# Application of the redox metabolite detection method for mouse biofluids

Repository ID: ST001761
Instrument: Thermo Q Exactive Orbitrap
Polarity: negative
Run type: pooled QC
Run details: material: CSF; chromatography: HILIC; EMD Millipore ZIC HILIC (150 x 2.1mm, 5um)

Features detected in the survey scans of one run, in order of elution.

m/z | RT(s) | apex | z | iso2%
207.051 | 344 | 3.7e4 | - | -
266.151 | 344 | 3.6e4 | - | -
295.885 | 344 | 3.5e4 | - | -
232.006 | 344 | 3.1e4 | - | -
199.010 | 344 | 3.0e4 | - | -
297.883 | 344 | 2.7e4 | - | -
155.072 | 344 | 2.3e4 | - | -
100.040 | 344 | 1.9e4 | - | -
139.023 | 344 | 1.8e4 | - | -
241.020 | 345 | 1.1e5 | - | -
531.943 | 345 | 1.1e5 | - | -
276.988 | 345 | 9.9e4 | - | -
231.990 | 345 | 7.3e4 | - | -
148.994 | 345 | 7.2e4 | - | -
198.954 | 345 | 5.6e4 | - | -
120.999 | 345 | 5.3e4 | - | -
98.743 | 345 | 4.3e4 | - | -
213.992 | 345 | 4.1e4 | - | -
154.947 | 345 | 3.3e4 | - | -
351.979 | 345 | 2.7e4 | - | -
277.995 | 345 | 2.4e4 | - | -
178.044 | 345 | 1.9e4 | - | -
275.996 | 347 | 8.4e4 | - | -
248.021 | 347 | 3.1e4 | - | -
159.103 | 347 | 2.2e4 | - | -
140.035 | 347 | 2.1e4 | - | -
123.015 | 347 | 2.0e4 | - | -
275.004 | 348 | 1.4e5 | - | -
247.170 | 348 | 1.8e4 | - | -
182.989 | 350 | 4.1e4 | - | -
204.971 | 350 | 3.8e4 | - | -
123.009 | 350 | 2.9e4 | - | -
505.002 | 350 | 1.8e4 | - | -
130.993 | 350 | 1.8e4 | - | -
260.993 | 351 | 2.1e5 | 1 | -
531.943 | 351 | 9.8e4 | - | -
303.974 | 351 | 8.4e4 | - | -
276.988 | 351 | 7.2e4 | - | -
321.985 | 351 | 3.3e4 | - | -
812.923 | 351 | 7.0e4 | - | -
244.007 | 351 | 5.6e4 | - | -
184.968 | 351 | 2.1e4 | - | -
265.164 | 351 | 1.9e4 | - | -
221.155 | 351 | 1.9e4 | - | -
204.913 | 351 | 1.8e4 | - | -
291.008 | 353 | 5.8e4 | - | -
233.030 | 353 | 2.0e5 | - | -
132.982 | 353 | 2.3e4 | - | -
257.994 | 353 | 2.3e4 | - | -
223.076 | 353 | 2.2e4 | - | -
287.997 | 353 | 2.0e4 | - | -
125.024 | 353 | 1.9e4 | - | -
213.982 | 353 | 1.9e4 | - | -
365.037 | 354 | 8.6e4 | - | -
396.971 | 354 | 1.1e5 | - | -
378.988 | 354 | 8.2e4 | - | -
142.015 | 354 | 7.4e4 | - | -
320.063 | 354 | 2.2e4 | - | -
166.051 | 354 | 2.1e4 | - | -
144.976 | 354 | 2.0e4 | - | -
111.045 | 354 | 2.0e4 | - | -
134.049 | 356 | 3.1e4 | - | -
127.040 | 356 | 3.1e4 | - | -
302.052 | 356 | 2.6e4 | - | -
170.010 | 356 | 2.4e4 | - | -
99.009 | 358 | 2.5e5 | - | -
126.905 | 358 | 1.1e5 | - | -
220.147 | 358 | 4.1e4 | - | -
139.999 | 358 | 2.7e4 | - | -
318.932 | 358 | 2.5e4 | - | -
151.051 | 358 | 2.5e4 | - | -
187.061 | 358 | 2.0e4 | - | -
141.056 | 358 | 1.9e4 | - | -
145.087 | 358 | 1.8e4 | - | -
531.943 | 359 | 5.0e4 | - | -
267.073 | 359 | 4.6e4 | - | -
661.122 | 359 | 2.7e4 | - | -
350.976 | 359 | 1.7e5 | 1 | -
260.993 | 359 | 1.5e5 | 1 | -
276.988 | 359 | 6.7e4 | - | -
586.993 | 359 | 5.8e4 | - | -
362.993 | 359 | 5.0e4 | - | -
231.990 | 359 | 4.3e4 | - | -
275.013 | 359 | 4.1e4 | - | -
353.009 | 359 | 3.9e4 | - | -
398.956 | 359 | 3.6e4 | - | -
612.948 | 359 | 3.6e4 | - | -
415.009 | 359 | 3.0e4 | - | -
137.941 | 359 | 3.0e4 | - | -
321.985 | 359 | 2.9e4 | - | -
205.987 | 359 | 2.7e4 | - | -
227.005 | 359 | 2.7e4 | - | -
153.067 | 359 | 2.5e4 | - | -
242.982 | 359 | 2.3e4 | - | -
608.975 | 359 | 2.3e4 | - | -
234.984 | 359 | 2.2e4 | - | -
154.985 | 359 | 2.2e4 | - | -
353.201 | 359 | 2.1e4 | - | -
134.047 | 359 | 2.1e4 | - | -
387.821 | 359 | 2.0e4 | - | -
233.981 | 359 | 1.8e4 | - | -
137.105 | 361 | 2.2e5 | - | -
269.078 | 361 | 1.1e5 | - | -
236.005 | 361 | 8.0e4 | - | -
173.082 | 361 | 2.6e4 | - | -
96.009 | 361 | 2.3e4 | - | -
146.046 | 361 | 2.1e4 | - | -
219.015 | 361 | 1.9e4 | - | -
274.979 | 362 | 1.9e4 | - | -
169.087 | 362 | 4.1e4 | - | -
119.050 | 362 | 3.5e4 | - | -
163.077 | 362 | 2.3e4 | - | -
125.061 | 362 | 2.0e4 | - | -
166.044 | 362 | 1.9e4 | - | -
197.155 | 362 | 1.9e4 | - | -
366.040 | 362 | 1.8e4 | - | -
123.056 | 364 | 2.9e4 | - | -
277.145 | 364 | 2.8e4 | - | -
199.134 | 364 | 2.1e4 | - | -
170.082 | 364 | 1.8e4 | - | -
96.977 | 365 | 1.1e5 | - | -
163.025 | 365 | 7.5e4 | - | -
221.182 | 365 | 3.1e4 | - | -
196.011 | 365 | 2.8e4 | - | -
166.996 | 365 | 2.8e4 | - | -
381.970 | 365 | 2.6e4 | - | -
123.902 | 365 | 2.2e4 | - | -
531.227 | 365 | 1.8e4 | - | -
790.943 | 367 | 2.0e5 | - | -
171.066 | 367 | 5.1e4 | - | -
182.010 | 367 | 3.3e4 | - | -
151.001 | 367 | 2.9e4 | - | -
203.020 | 367 | 2.8e4 | - | -
258.945 | 367 | 2.0e4 | - | -
251.017 | 367 | 1.9e4 | - | -
661.122 | 367 | 1.9e4 | - | -
426.937 | 368 | 2.7e5 | 1 | -
260.993 | 368 | 1.2e5 | - | -
308.980 | 368 | 7.8e4 | - | -
520.963 | 368 | 5.9e4 | - | -
531.943 | 368 | 5.6e4 | - | -
276.987 | 368 | 5.0e4 | - | -
586.993 | 368 | 3.9e4 | - | -
362.993 | 368 | 3.3e4 | - | -
398.956 | 368 | 2.4e4 | - | -
365.994 | 368 | 2.2e4 | - | -
174.013 | 368 | 6.6e4 | - | -
189.004 | 368 | 3.8e4 | - | -
100.040 | 368 | 2.7e4 | - | -
227.004 | 368 | 2.3e4 | - | -
313.165 | 368 | 2.2e4 | - | -
151.077 | 368 | 1.9e4 | - | -
127.004 | 370 | 2.0e5 | - | -
102.020 | 370 | 1.8e5 | - | -
144.030 | 370 | 6.2e4 | - | -
154.058 | 370 | 6.0e4 | - | -
203.083 | 370 | 5.9e4 | - | -
169.098 | 370 | 3.9e4 | - | -
93.019 | 370 | 3.9e4 | - | -
216.015 | 370 | 3.5e4 | - | -
137.024 | 370 | 3.3e4 | - | -
387.019 | 370 | 3.2e4 | - | -
72.993 | 370 | 2.8e4 | - | -
144.002 | 370 | 2.7e4 | - | -
213.143 | 370 | 2.6e4 | - | -
94.984 | 370 | 2.6e4 | - | -
131.024 | 370 | 2.4e4 | - | -
390.037 | 370 | 2.3e4 | - | -
143.035 | 370 | 2.1e4 | - | -
325.018 | 370 | 2.1e4 | - | -
238.128 | 370 | 1.9e4 | - | -
96.970 | 370 | 1.9e4 | - | -
262.153 | 370 | 1.9e4 | - | -
191.039 | 371 | 4.8e4 | - | -
112.012 | 371 | 4.1e4 | - | -
354.961 | 371 | 3.1e4 | - | -
148.044 | 371 | 2.6e4 | - | -
308.988 | 371 | 1.9e4 | - | -
281.028 | 371 | 1.8e4 | - | -
187.073 | 373 | 5.6e4 | - | -
369.008 | 373 | 5.5e4 | - | -
159.030 | 373 | 4.6e4 | - | -
126.020 | 373 | 3.7e4 | - | -
125.024 | 373 | 2.6e4 | - | -
503.195 | 373 | 2.4e4 | - | -
187.033 | 373 | 2.3e4 | - | -
167.038 | 373 | 2.2e4 | - | -
455.968 | 373 | 2.1e4 | - | -
105.056 | 373 | 2.1e4 | - | -
166.044 | 373 | 2.1e4 | - | -
236.096 | 373 | 1.8e4 | - | -
226.996 | 374 | 2.1e5 | - | -
194.991 | 374 | 1.3e5 | - | -
361.042 | 374 | 4.5e4 | - | -
586.993 | 374 | 3.6e4 | - | -
103.004 | 374 | 3.3e4 | - | -
166.023 | 374 | 3.0e4 | - | -
415.009 | 374 | 3.0e4 | - | -
255.019 | 374 | 2.8e4 | - | -
244.985 | 374 | 2.1e4 | - | -
